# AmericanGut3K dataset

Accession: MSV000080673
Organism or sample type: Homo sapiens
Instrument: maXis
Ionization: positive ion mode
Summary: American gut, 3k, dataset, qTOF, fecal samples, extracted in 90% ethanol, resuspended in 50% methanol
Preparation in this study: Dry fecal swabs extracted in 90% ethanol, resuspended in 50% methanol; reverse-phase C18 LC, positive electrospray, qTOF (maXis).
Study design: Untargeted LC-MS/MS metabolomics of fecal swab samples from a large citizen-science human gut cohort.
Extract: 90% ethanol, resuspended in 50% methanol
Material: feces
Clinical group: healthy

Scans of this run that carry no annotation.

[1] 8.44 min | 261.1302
{175.066 = 100%, 261.129 = 79%, 188.075 = 63%, 245.885 = 36%, 148.994 = 31%, 176.064 = 30%, 203.065 = 29%, 219.878 = 24%, 134.058 = 23%}

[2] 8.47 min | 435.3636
{98.984 = 100%, 433.289 = 10%, 197.009 = 9%, 116.989 = 9%, 127.116 = 9%, 229.004 = 8%, 433.360 = 8%, 232.986 = 6%, 267.178 = 6%, 369.226 = 6%, 182.996 = 6%, 192.105 = 6%, 198.989 = 5%, 432.296 = 5%, 217.001 = 5%, 239.239 = 5%, 215.984 = 5%, 375.320 = 4%, 100.989 = 4%, 142.026 = 4%, 399.352 = 4%, 421.364 = 4%}

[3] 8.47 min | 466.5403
{201.164 = 100%, 86.059 = 98%, 217.195 = 90%, 165.070 = 88%, 257.192 = 85%, 347.176 = 80%, 126.019 = 75%, 269.199 = 70%, 161.114 = 65%, 298.843 = 65%, 317.086 = 62%, 422.347 = 62%, 432.364 = 62%, 133.071 = 60%, 149.133 = 60%, 189.166 = 60%, 382.400 = 60%, 407.238 = 58%, 429.329 = 53%, 127.146 = 48%, 341.280 = 48%, 382.730 = 43%}

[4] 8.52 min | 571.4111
{569.399 = 100%, 115.111 = 24%, 173.153 = 19%, 233.173 = 13%, 175.135 = 13%, 568.565 = 10%, 283.284 = 10%, 81.030 = 8%, 503.127 = 7%, 117.089 = 7%, 362.737 = 7%, 246.244 = 7%, 215.131 = 7%, 569.558 = 6%, 214.158 = 6%, 89.057 = 6%, 134.090 = 6%, 199.075 = 6%, 478.255 = 6%, 499.350 = 6%, 509.381 = 6%, 154.114 = 5%}

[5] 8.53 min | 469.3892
{469.384 = 100%, 466.535 = 81%, 467.536 = 65%, 467.334 = 39%, 467.492 = 13%, 467.271 = 12%, 155.006 = 8%, 378.891 = 8%, 109.066 = 8%, 169.152 = 8%, 197.110 = 8%, 240.264 = 8%, 384.744 = 7%, 255.212 = 7%, 308.876 = 6%, 127.152 = 6%, 145.099 = 6%, 188.070 = 6%, 223.047 = 6%, 433.410 = 6%, 344.171 = 6%, 324.277 = 5%}

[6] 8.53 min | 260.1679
{260.165 = 100%, 175.060 = 30%, 197.155 = 6%, 230.246 = 6%, 188.067 = 5%, 153.910 = 5%, 232.032 = 4%, 147.065 = 3%}

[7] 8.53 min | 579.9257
{311.292 = 100%, 243.178 = 68%, 559.859 = 58%, 200.128 = 56%, 272.194 = 54%, 579.921 = 53%, 123.117 = 47%, 463.354 = 45%, 214.159 = 43%, 227.195 = 40%, 430.160 = 40%, 115.110 = 37%, 221.137 = 32%, 327.202 = 32%, 117.040 = 31%, 126.134 = 30%, 475.351 = 29%, 168.094 = 28%, 334.248 = 28%, 446.323 = 28%, 231.174 = 27%, 243.146 = 27%}

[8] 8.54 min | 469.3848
{469.387 = 100%, 466.531 = 47%, 467.541 = 27%, 467.338 = 24%, 467.499 = 6%, 466.275 = 4%, 467.386 = 4%, 271.322 = 4%, 362.104 = 3%, 110.107 = 3%, 195.127 = 3%, 239.143 = 3%, 374.149 = 3%, 467.234 = 2%, 178.166 = 2%, 451.114 = 2%, 467.280 = 2%, 97.100 = 2%, 203.179 = 2%, 467.853 = 2%, 255.231 = 2%, 305.129 = 2%}

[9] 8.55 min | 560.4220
{557.438 = 100%, 175.132 = 66%, 115.112 = 42%, 117.093 = 41%, 173.157 = 19%, 558.432 = 19%, 311.289 = 16%, 233.174 = 16%, 367.275 = 13%, 116.120 = 11%, 322.234 = 11%, 233.136 = 11%, 539.837 = 11%, 145.070 = 10%, 162.111 = 10%, 187.869 = 10%, 346.730 = 10%, 447.433 = 10%, 194.187 = 10%, 280.174 = 10%, 117.067 = 9%, 187.081 = 9%}

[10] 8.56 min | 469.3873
{466.538 = 100%, 469.383 = 96%, 467.537 = 63%, 467.337 = 23%, 102.069 = 12%, 371.219 = 12%, 155.123 = 9%, 342.290 = 9%, 137.098 = 8%, 215.049 = 8%, 111.082 = 8%, 407.205 = 8%, 463.923 = 7%, 186.098 = 7%, 95.084 = 6%, 213.004 = 6%, 357.343 = 5%, 420.093 = 5%, 281.807 = 5%, 226.068 = 4%}

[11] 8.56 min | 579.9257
{115.110 = 100%, 311.295 = 73%, 214.154 = 54%, 243.176 = 52%, 240.882 = 26%, 213.158 = 25%, 173.154 = 24%, 175.132 = 20%, 200.137 = 20%, 302.203 = 19%, 359.260 = 18%, 185.103 = 18%, 562.503 = 17%, 116.073 = 17%, 99.079 = 16%, 108.083 = 16%, 233.229 = 16%, 255.148 = 16%, 429.287 = 16%, 372.241 = 15%, 157.118 = 15%, 233.178 = 15%}

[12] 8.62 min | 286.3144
{286.311 = 100%, 175.061 = 10%, 217.144 = 9%, 273.248 = 9%, 181.047 = 7%, 251.134 = 7%, 113.056 = 7%, 284.286 = 6%, 284.266 = 6%}

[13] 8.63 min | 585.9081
{227.201 = 100%, 582.901 = 43%, 585.909 = 25%, 81.031 = 17%, 582.384 = 16%, 175.130 = 16%, 228.206 = 16%, 121.020 = 14%, 228.153 = 14%, 275.200 = 14%, 176.137 = 13%, 583.383 = 13%, 417.741 = 13%, 199.168 = 13%, 271.004 = 13%, 575.417 = 12%, 250.090 = 11%, 499.336 = 11%, 174.113 = 10%, 334.247 = 10%, 135.117 = 10%, 213.106 = 10%}

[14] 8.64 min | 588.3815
{588.388 = 100%, 227.202 = 30%, 586.416 = 12%, 585.905 = 11%, 175.130 = 6%, 311.293 = 6%, 117.091 = 5%, 229.207 = 5%, 586.047 = 4%, 104.894 = 4%, 228.202 = 4%, 301.204 = 4%, 256.231 = 3%, 405.385 = 3%, 584.399 = 3%, 359.296 = 3%, 374.248 = 3%, 585.496 = 3%, 146.107 = 3%, 309.324 = 3%, 357.440 = 3%, 133.081 = 3%}

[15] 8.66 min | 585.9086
{227.202 = 100%, 585.915 = 20%, 228.201 = 12%, 87.040 = 9%, 183.180 = 7%, 582.395 = 7%, 248.146 = 7%, 582.851 = 7%, 343.333 = 6%, 364.728 = 6%, 259.206 = 6%, 583.371 = 6%, 283.263 = 6%, 583.885 = 6%, 118.059 = 6%, 406.411 = 6%, 577.368 = 6%, 195.143 = 5%, 233.179 = 5%, 117.078 = 5%, 255.232 = 5%, 293.702 = 5%}

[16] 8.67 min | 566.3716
{566.373 = 100%, 227.201 = 60%, 310.307 = 20%, 282.276 = 12%, 117.090 = 12%, 87.043 = 12%, 228.204 = 10%, 227.174 = 10%, 280.259 = 9%, 298.273 = 9%, 311.301 = 7%, 199.168 = 7%, 564.345 = 7%, 562.451 = 6%, 175.131 = 6%, 203.162 = 6%, 83.086 = 6%, 564.448 = 6%, 85.104 = 5%, 95.088 = 5%, 117.056 = 5%, 76.074 = 5%}

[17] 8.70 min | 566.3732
{566.371 = 100%, 227.200 = 56%, 310.314 = 22%, 282.282 = 21%, 109.101 = 14%, 311.290 = 10%, 564.396 = 10%, 327.335 = 10%, 438.263 = 10%, 563.389 = 8%, 344.270 = 8%, 563.475 = 8%, 228.201 = 8%, 299.306 = 7%, 255.225 = 6%, 214.167 = 6%, 151.149 = 6%, 177.110 = 6%, 123.118 = 6%, 300.246 = 6%, 95.084 = 6%, 281.289 = 5%}

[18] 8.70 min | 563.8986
{227.201 = 100%, 282.280 = 61%, 310.313 = 33%, 561.336 = 32%, 562.329 = 20%, 265.253 = 19%, 549.014 = 13%, 117.093 = 13%, 229.209 = 13%, 101.057 = 12%, 237.145 = 12%, 323.713 = 12%, 251.263 = 11%, 95.088 = 10%, 86.061 = 10%, 143.115 = 10%, 199.166 = 9%, 311.302 = 9%, 399.272 = 9%, 309.327 = 9%, 311.334 = 9%, 341.337 = 8%}

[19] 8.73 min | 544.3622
{544.364 = 100%, 227.201 = 29%, 541.900 = 12%, 541.562 = 9%, 309.226 = 8%, 229.203 = 7%, 81.069 = 6%, 305.195 = 6%, 199.173 = 6%, 255.243 = 6%, 542.112 = 6%, 307.269 = 6%, 495.261 = 5%, 171.114 = 5%, 117.094 = 5%, 133.086 = 4%, 331.197 = 4%, 427.438 = 4%, 540.533 = 4%, 175.134 = 4%, 227.167 = 4%, 244.165 = 4%}

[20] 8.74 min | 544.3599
{544.356 = 100%, 541.532 = 27%, 87.046 = 23%, 215.153 = 19%, 480.519 = 15%, 213.163 = 14%, 448.903 = 13%, 186.123 = 13%, 227.192 = 13%, 257.249 = 13%, 157.119 = 12%, 103.077 = 11%, 117.090 = 11%, 298.313 = 11%, 233.179 = 10%, 234.013 = 10%, 541.139 = 10%, 160.071 = 9%, 502.150 = 9%, 383.303 = 9%, 382.853 = 9%, 121.100 = 8%}

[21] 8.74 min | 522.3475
{227.202 = 100%, 522.347 = 88%, 241.133 = 21%, 89.059 = 17%, 223.071 = 17%, 286.030 = 17%, 98.984 = 16%, 344.078 = 15%, 114.136 = 14%, 402.745 = 14%, 519.525 = 14%, 255.234 = 13%, 175.061 = 13%, 208.913 = 13%, 266.285 = 13%, 469.182 = 13%, 86.036 = 12%, 188.911 = 12%, 281.292 = 11%, 477.830 = 11%, 493.868 = 11%, 117.089 = 11%}

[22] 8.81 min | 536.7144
{282.281 = 100%, 81.035 = 22%, 389.251 = 19%, 101.095 = 15%, 445.313 = 13%, 299.306 = 13%, 372.105 = 13%, 103.039 = 12%, 127.096 = 12%, 137.100 = 11%, 186.119 = 11%, 187.123 = 11%, 298.099 = 11%, 117.089 = 11%, 281.301 = 11%, 518.419 = 11%, 534.564 = 11%, 85.027 = 10%, 307.110 = 10%, 146.109 = 9%, 234.992 = 9%, 280.272 = 9%}

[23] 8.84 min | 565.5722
{565.570 = 100%, 310.311 = 99%, 282.278 = 81%, 311.312 = 34%, 309.329 = 24%, 283.267 = 19%, 327.344 = 14%, 563.394 = 9%, 299.309 = 8%, 250.191 = 7%, 265.253 = 7%, 312.327 = 7%, 281.318 = 6%, 300.291 = 6%, 523.039 = 6%, 108.086 = 5%, 117.092 = 5%, 226.098 = 5%, 281.295 = 5%, 298.259 = 5%, 226.115 = 5%, 227.210 = 5%}

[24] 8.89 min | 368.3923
{368.387 = 100%, 177.101 = 10%, 366.352 = 8%, 256.263 = 7%, 263.093 = 7%, 365.152 = 6%, 83.022 = 6%, 349.255 = 6%, 284.293 = 5%, 299.060 = 5%, 147.117 = 5%, 85.102 = 5%, 355.077 = 4%, 214.249 = 4%}

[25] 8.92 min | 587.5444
{587.552 = 100%, 233.168 = 13%, 585.476 = 13%, 558.018 = 11%, 175.129 = 8%, 584.414 = 8%, 87.047 = 6%, 502.280 = 6%, 203.979 = 6%, 585.150 = 6%, 303.274 = 6%, 352.254 = 6%, 158.095 = 5%, 235.129 = 5%, 510.419 = 5%, 585.390 = 5%, 257.024 = 5%, 117.057 = 5%, 311.295 = 5%, 334.241 = 5%, 293.704 = 5%, 215.108 = 5%}

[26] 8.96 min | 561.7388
{282.280 = 100%, 310.310 = 94%, 299.307 = 15%, 559.387 = 13%, 327.336 = 11%, 281.295 = 10%, 309.328 = 10%, 311.310 = 8%, 283.281 = 6%, 117.090 = 6%, 559.462 = 6%, 81.031 = 4%, 409.269 = 3%}

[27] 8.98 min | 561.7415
{310.311 = 100%, 282.280 = 94%, 327.335 = 21%, 281.294 = 21%, 559.385 = 20%, 309.324 = 14%, 299.302 = 9%, 283.283 = 7%, 311.317 = 6%, 117.089 = 5%, 186.123 = 4%, 229.194 = 4%, 175.131 = 4%, 279.227 = 3%}

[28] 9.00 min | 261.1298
{261.130 = 100%, 175.062 = 69%, 176.064 = 30%, 188.068 = 19%, 147.071 = 15%, 102.891 = 13%, 231.024 = 12%, 187.998 = 12%, 175.164 = 11%}

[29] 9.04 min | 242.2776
{158.112 = 100%, 155.178 = 82%, 146.850 = 65%, 177.167 = 62%, 179.044 = 56%, 185.012 = 47%}

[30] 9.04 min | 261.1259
{175.061 = 100%, 130.065 = 24%, 147.075 = 22%, 176.057 = 20%, 246.052 = 19%, 199.070 = 19%, 188.089 = 18%, 203.129 = 16%}

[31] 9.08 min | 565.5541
{310.310 = 100%, 282.279 = 93%, 311.315 = 29%, 283.281 = 22%, 299.308 = 20%, 327.340 = 18%, 309.327 = 17%, 281.295 = 13%, 547.566 = 4%, 300.312 = 3%}

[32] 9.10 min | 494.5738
{494.567 = 100%, 98.985 = 11%, 435.367 = 2%, 453.333 = 2%, 233.227 = 1%, 436.364 = 1%, 101.059 = 1%, 270.317 = 1%, 354.803 = 1%, 492.449 = 1%, 98.951 = 1%, 242.282 = 1%, 267.141 = 1%, 157.095 = 1%, 297.158 = 1%, 492.135 = 1%, 111.116 = 1%, 299.138 = 1%, 292.007 = 1%, 123.116 = 1%, 271.285 = 1%, 381.140 = 1%}

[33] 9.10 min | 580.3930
{580.387 = 100%, 81.032 = 26%, 97.096 = 20%, 117.091 = 19%, 577.910 = 18%, 438.296 = 18%, 377.228 = 17%, 296.259 = 17%, 227.196 = 16%, 341.311 = 16%, 487.791 = 16%, 215.141 = 15%, 310.311 = 15%, 244.170 = 15%, 295.236 = 15%, 401.385 = 15%, 529.285 = 14%, 539.340 = 14%, 578.606 = 14%, 99.083 = 13%, 255.231 = 13%, 302.217 = 13%}

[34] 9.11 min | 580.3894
{580.389 = 100%, 283.263 = 20%, 135.115 = 18%, 577.400 = 14%, 487.318 = 12%, 157.108 = 11%, 175.132 = 11%, 535.513 = 11%, 186.124 = 11%, 117.093 = 10%, 146.063 = 10%, 310.312 = 10%, 97.101 = 10%, 174.168 = 10%, 338.306 = 10%, 200.132 = 10%, 204.049 = 10%, 145.084 = 9%, 274.195 = 9%, 80.953 = 9%, 176.132 = 9%, 287.186 = 8%}

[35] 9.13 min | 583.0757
{580.392 = 100%, 580.892 = 89%, 175.131 = 21%, 581.395 = 19%, 280.268 = 19%, 291.217 = 18%, 81.032 = 16%, 99.078 = 15%, 297.269 = 14%, 117.093 = 13%, 581.270 = 13%, 327.339 = 12%, 412.015 = 12%, 317.319 = 11%, 315.174 = 11%, 351.217 = 11%, 566.853 = 10%, 243.294 = 10%, 308.304 = 10%, 418.289 = 10%, 233.144 = 10%, 244.149 = 10%}

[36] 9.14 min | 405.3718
{405.376 = 100%, 111.044 = 15%, 403.293 = 7%, 151.095 = 7%, 181.120 = 6%, 291.220 = 5%, 124.051 = 5%, 240.003 = 4%, 403.371 = 4%, 389.216 = 4%}

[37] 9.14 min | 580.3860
{580.392 = 100%, 87.042 = 47%, 117.089 = 37%, 175.134 = 36%, 300.283 = 36%, 578.414 = 36%, 81.027 = 34%, 255.225 = 34%, 324.298 = 30%, 577.523 = 30%, 389.276 = 27%, 89.059 = 25%, 278.007 = 25%, 279.261 = 25%, 281.310 = 24%, 311.296 = 24%, 377.212 = 23%, 487.342 = 23%, 228.200 = 21%, 323.305 = 21%, 331.165 = 21%, 99.082 = 20%}

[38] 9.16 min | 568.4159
{282.280 = 100%, 310.310 = 90%, 565.567 = 82%, 566.571 = 43%, 327.340 = 24%, 311.316 = 23%, 283.282 = 23%, 299.305 = 19%, 281.294 = 15%, 309.327 = 12%, 117.089 = 8%, 328.340 = 7%, 284.281 = 5%, 565.355 = 5%, 300.310 = 5%, 312.315 = 4%, 175.134 = 4%, 146.111 = 4%, 282.223 = 3%}

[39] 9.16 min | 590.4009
{587.552 = 100%, 588.557 = 67%, 590.400 = 45%, 310.314 = 22%, 588.433 = 20%, 366.260 = 16%, 545.374 = 14%, 588.404 = 14%, 267.180 = 13%, 334.239 = 12%, 461.314 = 12%, 89.058 = 11%, 121.100 = 11%, 274.191 = 11%, 504.051 = 11%, 220.183 = 10%, 582.745 = 10%, 190.903 = 9%, 163.048 = 9%, 109.098 = 9%, 573.684 = 9%, 588.146 = 9%}

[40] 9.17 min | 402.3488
{402.351 = 100%, 177.092 = 40%, 137.057 = 35%, 138.070 = 11%, 149.064 = 10%, 150.070 = 8%, 400.308 = 7%, 247.039 = 6%, 149.131 = 6%, 111.114 = 6%, 114.027 = 6%, 83.088 = 5%, 132.105 = 5%, 163.076 = 5%, 150.089 = 5%, 400.225 = 5%, 387.212 = 4%, 193.157 = 4%, 331.798 = 4%, 111.044 = 3%, 205.122 = 3%, 136.050 = 3%}

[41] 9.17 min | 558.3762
{558.382 = 100%, 124.087 = 89%, 313.277 = 74%, 87.044 = 69%, 538.518 = 40%, 515.327 = 33%, 556.402 = 33%, 555.399 = 30%, 300.260 = 29%, 308.840 = 28%, 147.088 = 27%, 175.100 = 27%, 203.129 = 25%, 313.201 = 24%, 125.087 = 24%, 255.231 = 24%, 126.082 = 23%, 556.340 = 23%, 556.451 = 21%, 177.109 = 21%, 122.091 = 20%, 447.270 = 20%}

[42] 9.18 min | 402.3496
{402.348 = 100%, 177.089 = 23%, 137.063 = 18%, 191.107 = 10%, 150.066 = 7%, 138.065 = 7%, 137.044 = 6%, 400.310 = 6%, 271.276 = 5%, 400.237 = 5%, 190.902 = 5%, 121.061 = 5%, 77.970 = 5%, 136.056 = 4%, 163.076 = 4%, 205.042 = 4%, 344.797 = 3%, 195.120 = 3%, 164.145 = 3%, 341.087 = 3%, 179.098 = 3%, 163.145 = 3%}

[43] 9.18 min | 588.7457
{117.091 = 100%, 81.030 = 77%, 310.310 = 55%, 233.174 = 50%, 585.440 = 40%, 347.273 = 37%, 331.242 = 36%, 244.168 = 31%, 115.077 = 30%, 133.091 = 29%, 247.831 = 28%, 582.747 = 28%, 108.963 = 26%, 567.495 = 25%, 97.103 = 24%, 291.186 = 24%, 586.032 = 24%, 186.121 = 24%, 496.844 = 23%, 227.924 = 22%, 349.256 = 22%, 215.145 = 20%}

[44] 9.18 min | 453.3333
{453.331 = 100%, 187.038 = 49%, 98.984 = 22%, 186.998 = 9%, 407.202 = 9%, 434.422 = 8%, 451.098 = 8%, 451.239 = 8%, 205.042 = 7%, 373.038 = 7%, 413.492 = 6%, 267.168 = 6%, 284.197 = 6%, 391.203 = 6%, 209.168 = 5%}

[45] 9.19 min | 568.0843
{310.309 = 100%, 565.566 = 89%, 282.278 = 85%, 566.570 = 36%, 283.284 = 25%, 311.316 = 24%, 299.303 = 22%, 117.090 = 22%, 327.340 = 18%, 281.294 = 15%, 175.137 = 12%, 309.328 = 12%, 99.082 = 4%, 565.328 = 4%, 118.100 = 4%, 328.339 = 4%, 566.387 = 3%, 312.321 = 3%}

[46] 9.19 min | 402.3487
{402.350 = 100%, 137.059 = 32%, 177.090 = 18%, 138.066 = 9%, 276.209 = 5%, 331.250 = 5%, 400.251 = 5%, 400.329 = 5%, 308.299 = 5%, 233.153 = 5%, 135.066 = 4%, 154.117 = 4%, 300.164 = 4%, 354.228 = 4%, 245.137 = 4%, 127.111 = 3%, 136.053 = 3%, 163.075 = 3%, 367.200 = 3%, 148.009 = 3%}

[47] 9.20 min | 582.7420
{117.090 = 100%, 175.134 = 74%, 186.121 = 39%, 282.253 = 29%, 244.159 = 26%, 281.242 = 24%, 310.306 = 23%, 270.837 = 21%, 139.099 = 20%, 87.044 = 19%, 214.153 = 19%, 273.182 = 19%, 302.037 = 19%, 221.157 = 18%, 256.185 = 18%, 137.099 = 17%, 308.302 = 17%, 347.211 = 17%, 488.751 = 17%, 281.295 = 16%, 519.540 = 16%, 149.049 = 16%}

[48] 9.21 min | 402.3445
{402.347 = 100%, 177.092 = 21%, 177.133 = 18%, 136.053 = 14%, 163.078 = 14%, 359.187 = 11%, 262.186 = 9%, 137.039 = 9%, 149.066 = 9%, 191.106 = 9%, 206.128 = 8%, 205.108 = 8%, 400.263 = 8%, 190.898 = 7%, 308.301 = 5%}

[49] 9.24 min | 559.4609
{227.200 = 100%, 87.045 = 29%, 282.281 = 18%, 556.370 = 18%, 557.383 = 17%, 124.086 = 16%, 235.170 = 16%, 133.092 = 14%, 310.313 = 14%, 557.331 = 14%, 190.901 = 13%, 303.242 = 13%, 283.280 = 12%, 199.168 = 12%, 141.169 = 11%, 255.242 = 11%, 228.211 = 10%, 299.261 = 10%, 219.927 = 10%, 539.528 = 10%, 125.091 = 9%, 432.349 = 9%}

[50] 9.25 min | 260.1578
{176.072 = 100%, 188.068 = 67%, 163.037 = 55%, 175.063 = 55%, 229.146 = 41%, 228.115 = 33%, 208.871 = 23%, 258.275 = 23%}

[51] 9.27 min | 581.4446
{581.439 = 100%, 263.240 = 5%, 281.243 = 4%, 579.548 = 4%, 282.256 = 4%, 578.411 = 4%, 579.249 = 3%, 578.534 = 3%, 283.255 = 3%, 161.133 = 3%, 264.246 = 3%, 228.203 = 3%, 505.347 = 2%, 310.305 = 2%, 549.510 = 2%, 338.301 = 2%, 125.128 = 2%, 279.233 = 2%, 519.275 = 2%, 494.884 = 2%, 579.500 = 2%, 245.235 = 2%}

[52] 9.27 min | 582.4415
{582.438 = 100%, 263.229 = 11%, 311.294 = 9%, 299.266 = 8%, 279.235 = 8%, 215.144 = 7%, 141.089 = 7%, 580.529 = 6%, 245.230 = 6%, 264.252 = 6%, 175.076 = 6%, 248.000 = 6%, 579.550 = 6%, 580.358 = 6%, 162.999 = 6%, 467.291 = 6%, 360.025 = 5%, 125.094 = 5%, 380.206 = 5%, 137.134 = 5%, 415.022 = 5%, 175.131 = 5%}

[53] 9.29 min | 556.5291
{556.536 = 100%, 87.044 = 52%, 538.525 = 27%, 554.423 = 25%, 115.072 = 23%, 554.583 = 23%, 554.537 = 20%, 252.271 = 13%, 535.507 = 11%, 133.085 = 11%, 227.130 = 11%, 496.409 = 10%, 100.087 = 10%, 109.105 = 10%, 185.128 = 10%, 554.229 = 10%, 115.114 = 9%, 299.059 = 9%, 281.284 = 8%, 361.240 = 8%, 553.361 = 8%, 224.137 = 8%}

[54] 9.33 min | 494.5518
{98.983 = 100%, 267.173 = 87%, 453.339 = 56%, 233.172 = 48%, 259.129 = 47%, 366.942 = 41%, 480.417 = 41%, 480.986 = 41%, 435.371 = 40%, 454.341 = 40%, 211.151 = 33%, 283.176 = 33%, 368.852 = 33%, 187.036 = 32%, 233.229 = 32%, 465.381 = 31%, 205.196 = 29%, 464.112 = 29%, 450.992 = 28%, 87.043 = 27%, 326.870 = 27%, 175.148 = 26%}

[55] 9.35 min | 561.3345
{559.378 = 100%, 282.278 = 76%, 310.312 = 45%, 559.517 = 27%, 515.324 = 24%, 87.046 = 17%, 309.325 = 16%, 201.045 = 13%, 559.293 = 12%, 251.183 = 12%, 299.305 = 12%, 236.168 = 11%, 187.145 = 10%, 282.188 = 10%, 81.032 = 9%, 264.217 = 9%, 284.283 = 9%, 286.280 = 9%, 342.769 = 9%, 499.726 = 9%, 117.091 = 9%, 393.171 = 9%}

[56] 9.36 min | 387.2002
{387.198 = 100%, 385.254 = 21%, 385.343 = 16%, 294.344 = 13%, 341.200 = 9%, 304.305 = 9%, 109.068 = 7%, 296.192 = 6%, 277.866 = 5%, 269.203 = 5%, 341.751 = 5%, 107.082 = 4%, 150.132 = 4%, 371.226 = 4%, 181.199 = 4%, 337.416 = 4%, 384.326 = 3%}

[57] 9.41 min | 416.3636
{416.364 = 100%, 151.075 = 50%, 150.070 = 8%, 177.090 = 6%, 152.078 = 6%, 191.103 = 6%, 205.123 = 4%, 78.045 = 3%, 249.166 = 3%, 151.046 = 3%, 397.301 = 3%, 122.072 = 3%, 369.206 = 3%, 119.088 = 3%, 159.118 = 3%, 160.084 = 2%, 192.086 = 2%, 76.029 = 2%, 153.081 = 2%, 163.106 = 2%, 193.111 = 2%, 123.079 = 2%}

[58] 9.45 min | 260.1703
{175.065 = 100%, 217.107 = 54%, 176.062 = 49%}

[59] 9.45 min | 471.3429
{427.267 = 100%, 191.088 = 58%, 304.980 = 55%, 185.128 = 49%, 165.093 = 43%, 469.356 = 40%, 300.270 = 38%, 451.354 = 38%, 469.452 = 38%, 183.137 = 36%, 468.562 = 36%, 469.314 = 36%, 469.489 = 36%, 133.087 = 34%, 411.313 = 34%, 469.176 = 34%}

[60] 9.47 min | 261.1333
{175.062 = 100%, 176.067 = 27%, 158.063 = 27%, 147.070 = 24%, 188.072 = 20%, 119.087 = 17%, 226.185 = 17%, 161.097 = 16%, 143.103 = 15%, 205.117 = 12%}

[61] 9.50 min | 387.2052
{387.202 = 100%, 385.297 = 19%, 385.256 = 19%, 139.073 = 8%, 224.200 = 7%, 86.105 = 6%, 339.350 = 6%, 193.086 = 5%, 379.718 = 5%, 209.008 = 4%, 250.047 = 4%, 121.105 = 4%, 209.184 = 4%, 185.854 = 4%, 213.879 = 4%, 195.048 = 3%, 341.190 = 3%}

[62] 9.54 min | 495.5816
{98.985 = 100%, 187.038 = 44%, 493.215 = 39%, 116.996 = 37%, 449.126 = 30%, 454.333 = 28%, 267.169 = 27%, 409.988 = 23%, 492.544 = 23%, 435.345 = 20%, 270.318 = 19%, 297.263 = 19%, 435.246 = 19%, 492.524 = 19%, 377.785 = 17%, 242.277 = 17%, 174.883 = 16%, 458.345 = 16%, 493.671 = 16%, 87.044 = 15%, 152.115 = 15%, 437.257 = 15%}

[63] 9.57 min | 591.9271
{310.307 = 100%, 589.369 = 44%, 90.977 = 39%, 588.891 = 39%, 255.229 = 37%, 588.552 = 37%, 311.294 = 36%, 117.092 = 35%, 227.198 = 34%, 178.128 = 29%, 589.551 = 24%, 245.194 = 23%, 226.101 = 23%, 550.267 = 21%, 551.311 = 21%, 588.463 = 21%, 273.156 = 20%, 113.115 = 19%, 243.854 = 19%, 284.298 = 19%, 129.053 = 18%, 589.131 = 18%}
